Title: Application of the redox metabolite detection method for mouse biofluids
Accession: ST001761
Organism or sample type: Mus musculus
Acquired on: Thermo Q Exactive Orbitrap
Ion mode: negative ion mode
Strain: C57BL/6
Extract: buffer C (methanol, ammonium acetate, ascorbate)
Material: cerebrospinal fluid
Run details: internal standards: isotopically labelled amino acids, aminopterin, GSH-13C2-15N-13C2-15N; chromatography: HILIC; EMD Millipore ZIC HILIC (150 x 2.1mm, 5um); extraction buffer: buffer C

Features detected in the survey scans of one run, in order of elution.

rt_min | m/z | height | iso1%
10.54 | 116.007 | 2.5e4 | -
10.54 | 170.010 | 2.3e4 | -
10.54 | 254.016 | 2.3e4 | -
10.54 | 228.932 | 2.2e4 | -
10.54 | 140.036 | 2.2e4 | -
10.56 | 380.048 | 7.3e4 | -
10.57 | 90.972 | 1.7e5 | -
10.57 | 172.025 | 7.6e4 | -
10.57 | 156.943 | 6.0e4 | -
10.57 | 140.012 | 4.8e4 | -
10.57 | 222.915 | 3.9e4 | -
10.57 | 241.047 | 3.3e4 | -
10.57 | 295.087 | 2.3e4 | -
10.61 | 201.005 | 1.7e5 | -
10.61 | 365.037 | 1.3e5 | -
10.61 | 367.041 | 9.8e4 | -
10.61 | 136.033 | 9.3e4 | -
10.61 | 253.002 | 6.0e4 | -
10.61 | 349.042 | 5.7e4 | -
10.61 | 339.058 | 5.4e4 | -
10.61 | 309.047 | 2.9e4 | -
10.61 | 255.062 | 2.8e4 | -
10.61 | 441.182 | 2.8e4 | -
10.61 | 139.052 | 2.6e4 | -
10.61 | 360.027 | 2.4e4 | -
10.61 | 389.022 | 2.4e4 | -
10.61 | 294.985 | 2.4e4 | -
10.61 | 317.033 | 2.2e4 | -
10.63 | 361.023 | 7.2e4 | 20
10.63 | 295.056 | 5.9e4 | -
10.63 | 235.122 | 2.2e4 | -
10.65 | 243.063 | 2.6e5 | 12
10.65 | 177.004 | 1.3e5 | -
10.65 | 242.055 | 1.3e5 | -
10.65 | 127.004 | 1.2e5 | -
10.65 | 302.052 | 5.5e4 | -
10.65 | 172.143 | 3.7e4 | -
10.65 | 377.019 | 3.5e4 | -
10.65 | 174.948 | 3.3e4 | -
10.65 | 241.145 | 3.1e4 | -
10.65 | 174.013 | 3.0e4 | -
10.65 | 274.057 | 2.7e4 | -
10.65 | 129.039 | 2.3e4 | -
10.68 | 425.041 | 1.4e5 | 22
10.68 | 392.018 | 1.1e5 | -
10.68 | 78.959 | 8.6e4 | -
10.68 | 206.990 | 7.0e4 | -
10.68 | 348.957 | 5.3e4 | -
10.68 | 388.968 | 5.2e4 | -
10.68 | 135.045 | 4.8e4 | -
10.68 | 349.024 | 4.6e4 | -
10.68 | 424.043 | 4.2e4 | -
10.68 | 182.964 | 4.0e4 | -
10.68 | 421.026 | 3.3e4 | -
10.68 | 182.034 | 3.3e4 | -
10.68 | 298.048 | 3.2e4 | -
10.68 | 561.070 | 3.0e4 | -
10.68 | 326.963 | 2.9e4 | -
10.68 | 188.021 | 2.7e4 | -
10.68 | 263.053 | 2.7e4 | -
10.68 | 96.985 | 2.5e4 | -
10.68 | 205.000 | 2.4e4 | -
10.70 | 575.066 | 4.1e4 | -
10.70 | 597.047 | 3.2e4 | -
10.72 | 100.041 | 1.1e5 | -
10.72 | 553.082 | 7.2e4 | -
10.72 | 154.999 | 5.9e4 | -
10.72 | 114.020 | 4.7e4 | -
10.72 | 265.021 | 4.5e4 | -
10.72 | 91.040 | 3.3e4 | -
10.72 | 103.040 | 3.2e4 | -
10.72 | 333.061 | 3.2e4 | -
10.72 | 290.100 | 2.7e4 | -
10.72 | 299.045 | 2.7e4 | -
10.72 | 404.030 | 2.6e4 | -
10.72 | 268.978 | 2.5e4 | -
10.74 | 390.039 | 2.0e5 | -
10.74 | 406.034 | 1.1e5 | -
10.74 | 326.975 | 1.0e5 | -
10.76 | 379.033 | 1.6e5 | -
10.76 | 135.022 | 9.7e4 | -
10.76 | 556.981 | 5.6e4 | -
10.76 | 230.000 | 5.3e4 | -
10.76 | 346.950 | 5.1e4 | -
10.76 | 473.171 | 5.1e4 | -
10.76 | 309.993 | 4.8e4 | -
10.76 | 422.978 | 4.8e4 | -
10.76 | 533.208 | 4.5e4 | -
10.76 | 185.119 | 3.9e4 | -
10.76 | 293.100 | 3.7e4 | -
10.76 | 123.009 | 2.9e4 | -
10.76 | 578.963 | 2.9e4 | -
10.76 | 461.006 | 2.8e4 | -
10.76 | 266.153 | 2.4e4 | -
10.76 | 466.989 | 2.4e4 | -
10.76 | 406.046 | 2.2e4 | -
10.76 | 233.079 | 2.2e4 | -
10.79 | 416.040 | 6.0e4 | -
10.79 | 141.092 | 3.7e4 | -
10.79 | 154.088 | 3.4e4 | -
10.79 | 93.019 | 3.2e4 | -
10.79 | 242.221 | 2.2e4 | -
10.83 | 452.982 | 2.2e5 | -
10.83 | 310.989 | 1.8e5 | -
10.83 | 207.024 | 1.1e5 | -
10.83 | 144.111 | 8.1e4 | -
10.83 | 667.025 | 6.5e4 | -
10.83 | 262.972 | 6.1e4 | -
10.83 | 185.082 | 4.6e4 | -
10.83 | 710.991 | 4.5e4 | -
10.83 | 328.938 | 4.5e4 | -
10.83 | 96.009 | 4.4e4 | -
10.83 | 86.001 | 4.3e4 | -
10.83 | 363.087 | 3.3e4 | -
10.83 | 260.065 | 3.2e4 | -
10.83 | 112.999 | 2.7e4 | -
10.83 | 117.056 | 2.3e4 | -
10.85 | 534.969 | 8.3e4 | -
10.85 | 365.074 | 3.3e4 | -
10.86 | 480.984 | 1.3e5 | -
10.86 | 350.042 | 1.1e5 | -
10.86 | 593.074 | 1.0e5 | -
10.86 | 307.048 | 8.9e4 | 6
10.86 | 105.758 | 7.0e4 | -
10.86 | 161.046 | 6.8e4 | -
10.86 | 116.035 | 5.8e4 | -
10.86 | 244.962 | 5.7e4 | -
10.86 | 704.975 | 5.6e4 | -
10.86 | 445.005 | 5.4e4 | -
10.86 | 224.083 | 5.3e4 | -
10.86 | 478.975 | 5.2e4 | -
10.86 | 378.037 | 4.8e4 | -
10.86 | 438.982 | 4.7e4 | -
10.86 | 99.045 | 4.2e4 | -
10.86 | 233.011 | 3.6e4 | -
10.86 | 183.103 | 3.5e4 | -
10.86 | 223.134 | 3.1e4 | -
10.86 | 547.222 | 3.0e4 | -
10.86 | 713.507 | 2.9e4 | -
10.86 | 248.983 | 2.9e4 | -
10.86 | 305.063 | 2.7e4 | -
10.86 | 227.129 | 2.4e4 | -
10.86 | 669.000 | 2.3e4 | -
10.90 | 72.993 | 1.5e5 | -
10.90 | 80.965 | 1.1e5 | -
10.90 | 332.062 | 1.1e5 | -
10.90 | 207.005 | 1.1e5 | -
10.90 | 474.965 | 1.0e5 | -
10.90 | 135.039 | 9.2e4 | -
10.90 | 279.053 | 8.8e4 | -
10.90 | 460.005 | 8.7e4 | -
10.90 | 422.985 | 6.7e4 | -
10.90 | 135.019 | 6.3e4 | -
10.90 | 682.992 | 5.7e4 | -
10.90 | 453.987 | 4.4e4 | -
10.90 | 336.058 | 4.4e4 | -
10.90 | 292.087 | 4.3e4 | -
10.90 | 140.035 | 3.0e4 | -
10.90 | 250.153 | 3.0e4 | -
10.90 | 242.221 | 2.9e4 | -
10.90 | 173.082 | 2.6e4 | -
10.90 | 249.171 | 2.2e4 | -
10.94 | 135.012 | 5.9e4 | -
10.94 | 94.993 | 4.9e4 | -
10.94 | 199.000 | 4.6e4 | -
10.94 | 365.022 | 4.2e4 | -
10.94 | 121.041 | 4.0e4 | -
10.94 | 244.971 | 3.5e4 | -
10.94 | 423.078 | 3.2e4 | -
10.94 | 306.052 | 3.2e4 | -
10.97 | 128.997 | 1.8e5 | -
10.97 | 95.980 | 1.6e5 | -
10.97 | 689.010 | 8.2e4 | 16
10.97 | 595.089 | 6.9e4 | -
10.97 | 438.995 | 6.0e4 | -
10.97 | 571.092 | 5.7e4 | 55
10.97 | 573.107 | 5.2e4 | -
10.97 | 261.073 | 5.0e4 | -
10.97 | 150.002 | 4.2e4 | -
10.97 | 168.013 | 4.0e4 | -
10.97 | 260.065 | 3.1e4 | -
10.97 | 86.025 | 2.9e4 | -
10.97 | 234.158 | 2.8e4 | -
10.97 | 201.002 | 2.8e4 | -
10.97 | 299.044 | 2.7e4 | -
10.97 | 313.066 | 2.6e4 | -
10.97 | 293.099 | 2.5e4 | -
11.01 | 99.009 | 1.9e5 | -
11.01 | 110.025 | 1.5e5 | -
11.01 | 164.056 | 8.5e4 | -
11.01 | 151.051 | 4.2e4 | -
11.01 | 284.268 | 4.1e4 | -
11.01 | 710.989 | 4.1e4 | -
11.01 | 112.040 | 3.3e4 | -
11.01 | 488.109 | 2.9e4 | -
11.01 | 96.009 | 2.7e4 | -
11.01 | 481.987 | 2.6e4 | -
11.05 | 390.037 | 2.6e5 | -
11.05 | 135.039 | 1.2e5 | -
11.05 | 367.052 | 7.4e4 | -
11.05 | 135.072 | 5.9e4 | -
11.05 | 278.999 | 5.1e4 | -
11.05 | 352.041 | 5.1e4 | -
11.05 | 135.043 | 5.0e4 | -
11.05 | 405.029 | 4.6e4 | -
11.05 | 615.057 | 4.2e4 | -
11.05 | 227.071 | 4.0e4 | -
11.05 | 333.058 | 3.8e4 | -
11.05 | 88.040 | 3.4e4 | -
11.05 | 208.046 | 3.1e4 | -
11.05 | 581.092 | 2.7e4 | -
11.05 | 194.997 | 2.6e4 | -
11.05 | 594.077 | 2.6e4 | -
11.08 | 385.050 | 4.3e4 | -
11.08 | 187.098 | 3.8e4 | -
11.08 | 380.999 | 3.4e4 | -
11.08 | 161.026 | 3.2e4 | -
11.08 | 125.900 | 3.1e4 | -
11.08 | 241.145 | 2.8e4 | -
11.08 | 183.103 | 2.7e4 | -
11.12 | 135.025 | 2.4e5 | -
11.12 | 201.052 | 1.5e5 | -
11.12 | 239.004 | 1.3e5 | -
11.12 | 166.055 | 6.1e4 | -
11.12 | 93.019 | 4.2e4 | -
11.12 | 159.066 | 3.9e4 | -
11.12 | 326.961 | 3.6e4 | -
11.12 | 304.997 | 3.4e4 | -
11.12 | 123.057 | 3.0e4 | -
11.12 | 154.087 | 2.8e4 | -
11.12 | 139.015 | 2.6e4 | -
11.12 | 338.967 | 2.6e4 | -
11.12 | 380.036 | 2.5e4 | -
11.12 | 90.028 | 2.4e4 | -
11.12 | 154.996 | 2.3e4 | -
11.12 | 223.134 | 2.3e4 | -
11.12 | 225.186 | 2.2e4 | -
11.12 | 389.018 | 2.2e4 | -
11.16 | 265.020 | 7.1e4 | -
11.16 | 365.035 | 6.7e4 | -
11.16 | 278.998 | 5.5e4 | -
11.16 | 351.056 | 5.2e4 | -
11.16 | 408.032 | 4.6e4 | 28
11.16 | 238.007 | 4.1e4 | -
11.16 | 130.015 | 4.1e4 | -
11.16 | 338.074 | 4.0e4 | -
11.16 | 359.043 | 3.6e4 | -
11.16 | 173.082 | 3.2e4 | -
11.16 | 425.003 | 3.2e4 | -
11.16 | 116.080 | 3.0e4 | -
11.16 | 174.016 | 2.9e4 | -
11.16 | 157.051 | 2.6e4 | -
11.16 | 254.221 | 2.5e4 | -
11.16 | 273.006 | 2.5e4 | -
11.16 | 127.051 | 2.4e4 | -
11.19 | 284.955 | 5.1e4 | -
11.19 | 293.050 | 4.1e4 | -
11.19 | 172.143 | 3.7e4 | -
11.19 | 268.977 | 3.4e4 | -
11.19 | 96.985 | 3.4e4 | -
11.19 | 220.046 | 2.7e4 | -
11.19 | 130.999 | 2.3e4 | -
11.19 | 103.999 | 2.2e4 | -
11.21 | 387.017 | 5.1e4 | -
11.23 | 388.967 | 4.7e4 | -
11.23 | 220.148 | 3.9e4 | -
11.23 | 250.979 | 3.6e4 | -
11.23 | 303.084 | 3.2e4 | -
11.23 | 113.000 | 2.7e4 | -
11.23 | 127.040 | 2.5e4 | -
11.23 | 130.051 | 2.5e4 | -
11.25 | 346.043 | 5.4e4 | 28
11.27 | 260.042 | 1.9e5 | 12
11.27 | 278.052 | 1.7e5 | -
11.27 | 206.031 | 9.0e4 | -
11.27 | 403.033 | 3.3e4 | -
11.27 | 458.990 | 3.2e4 | -
11.27 | 421.044 | 3.0e4 | -
11.27 | 334.011 | 2.9e4 | -
11.30 | 335.007 | 1.1e5 | -
11.30 | 422.040 | 7.5e4 | -
11.34 | 206.989 | 1.1e5 | -
11.34 | 135.044 | 7.4e4 | -
11.34 | 134.047 | 6.1e4 | -
11.34 | 290.972 | 5.1e4 | -
11.34 | 93.019 | 3.3e4 | -
11.34 | 350.928 | 3.3e4 | -
11.34 | 125.900 | 3.2e4 | -
11.34 | 119.035 | 2.7e4 | -
11.34 | 139.004 | 2.7e4 | -
11.34 | 199.135 | 2.7e4 | -
11.34 | 96.009 | 2.4e4 | -
11.34 | 259.023 | 2.3e4 | -
11.34 | 152.990 | 2.2e4 | -
11.36 | 348.957 | 3.6e4 | -
11.36 | 277.145 | 2.4e4 | -
11.38 | 99.009 | 2.0e5 | -
11.38 | 351.060 | 1.3e5 | -
11.38 | 133.015 | 1.3e5 | -
11.38 | 404.030 | 1.2e5 | -
11.38 | 135.041 | 1.2e5 | -
11.38 | 359.046 | 1.2e5 | -
11.38 | 135.046 | 8.5e4 | -
11.38 | 149.010 | 8.5e4 | -
11.38 | 375.041 | 8.1e4 | -
11.38 | 332.065 | 7.4e4 | -
11.38 | 319.051 | 6.4e4 | -
11.38 | 303.019 | 5.5e4 | -
11.38 | 385.065 | 5.3e4 | -
11.38 | 174.018 | 4.9e4 | -
11.38 | 295.033 | 4.7e4 | -
11.38 | 302.053 | 4.2e4 | -
11.38 | 144.031 | 4.0e4 | -
11.38 | 135.058 | 4.0e4 | -
11.38 | 161.046 | 3.8e4 | -
11.38 | 201.022 | 3.7e4 | -
11.38 | 427.014 | 3.7e4 | -
11.38 | 253.004 | 3.6e4 | -
11.38 | 200.987 | 3.4e4 | -
11.38 | 116.008 | 3.3e4 | -
11.38 | 373.042 | 3.1e4 | -
11.38 | 441.183 | 3.0e4 | -
11.38 | 339.059 | 3.0e4 | -
11.38 | 216.052 | 2.9e4 | -
11.38 | 469.012 | 2.8e4 | -
11.38 | 333.046 | 2.7e4 | -
11.38 | 111.045 | 2.7e4 | -
11.38 | 347.027 | 2.4e4 | -
11.38 | 424.043 | 2.4e4 | -
11.38 | 172.026 | 2.3e4 | -
11.38 | 120.003 | 2.2e4 | -
11.38 | 446.108 | 2.2e4 | -
11.38 | 406.045 | 2.2e4 | -
11.38 | 487.204 | 2.2e4 | -
11.38 | 348.060 | 2.2e4 | -
11.39 | 349.044 | 2.7e4 | -
11.41 | 166.055 | 6.6e4 | -
11.41 | 192.024 | 5.5e4 | -
11.41 | 359.075 | 5.2e4 | -
11.41 | 254.989 | 4.7e4 | -
11.41 | 140.979 | 4.1e4 | -
11.41 | 162.961 | 2.9e4 | -
11.41 | 306.987 | 2.7e4 | -
11.41 | 119.051 | 2.4e4 | -
11.45 | 221.031 | 5.1e4 | -
11.45 | 122.968 | 4.8e4 | -
11.45 | 219.015 | 4.6e4 | -
11.45 | 137.025 | 3.8e4 | -
11.45 | 380.048 | 3.4e4 | -
11.45 | 228.933 | 3.2e4 | -
11.45 | 168.982 | 2.6e4 | -
11.45 | 268.990 | 2.5e4 | -
11.45 | 173.958 | 2.2e4 | -
11.48 | 175.016 | 5.1e4 | -
11.48 | 222.916 | 3.5e4 | -
11.48 | 86.025 | 3.3e4 | -
11.48 | 187.025 | 2.8e4 | -
11.48 | 140.966 | 2.6e4 | -
11.48 | 131.072 | 2.5e4 | -
11.52 | 247.008 | 4.4e4 | -
11.52 | 354.069 | 4.3e4 | -
11.52 | 340.975 | 4.1e4 | -
11.52 | 216.934 | 4.0e4 | -
11.52 | 172.971 | 3.3e4 | -
11.52 | 143.035 | 2.8e4 | -
11.54 | 384.067 | 4.5e4 | -
11.56 | 381.080 | 1.5e5 | 15
11.56 | 128.997 | 1.5e5 | -
11.56 | 169.088 | 4.3e4 | -
11.56 | 125.025 | 3.0e4 | -
11.56 | 107.050 | 2.8e4 | -
11.56 | 165.998 | 2.6e4 | -
11.59 | 150.963 | 1.0e5 | -
11.59 | 281.016 | 6.5e4 | -
11.59 | 180.539 | 6.3e4 | -
11.59 | 126.020 | 5.2e4 | -
11.59 | 171.067 | 5.0e4 | -
11.59 | 184.939 | 4.1e4 | -
11.59 | 100.988 | 3.4e4 | -
11.59 | 318.096 | 2.2e4 | -
11.59 | 272.937 | 2.2e4 | -
11.61 | 296.027 | 9.0e4 | -
11.61 | 305.214 | 2.4e4 | -
11.61 | 314.009 | 2.4e4 | -
11.63 | 345.059 | 1.9e5 | -
11.63 | 366.929 | 1.7e5 | 16
11.63 | 128.969 | 1.3e5 | 18
11.63 | 290.949 | 1.3e5 | -
11.63 | 278.016 | 1.3e5 | -
11.63 | 321.010 | 1.0e5 | -
11.63 | 96.960 | 8.6e4 | -
11.63 | 312.009 | 8.0e4 | -
11.63 | 292.069 | 7.6e4 | -
11.63 | 348.918 | 7.0e4 | 27
11.63 | 222.937 | 6.3e4 | -
11.63 | 132.996 | 6.2e4 | -
11.63 | 474.064 | 5.9e4 | -
11.63 | 221.940 | 5.4e4 | -
11.63 | 175.017 | 5.3e4 | -
11.63 | 138.988 | 4.9e4 | -
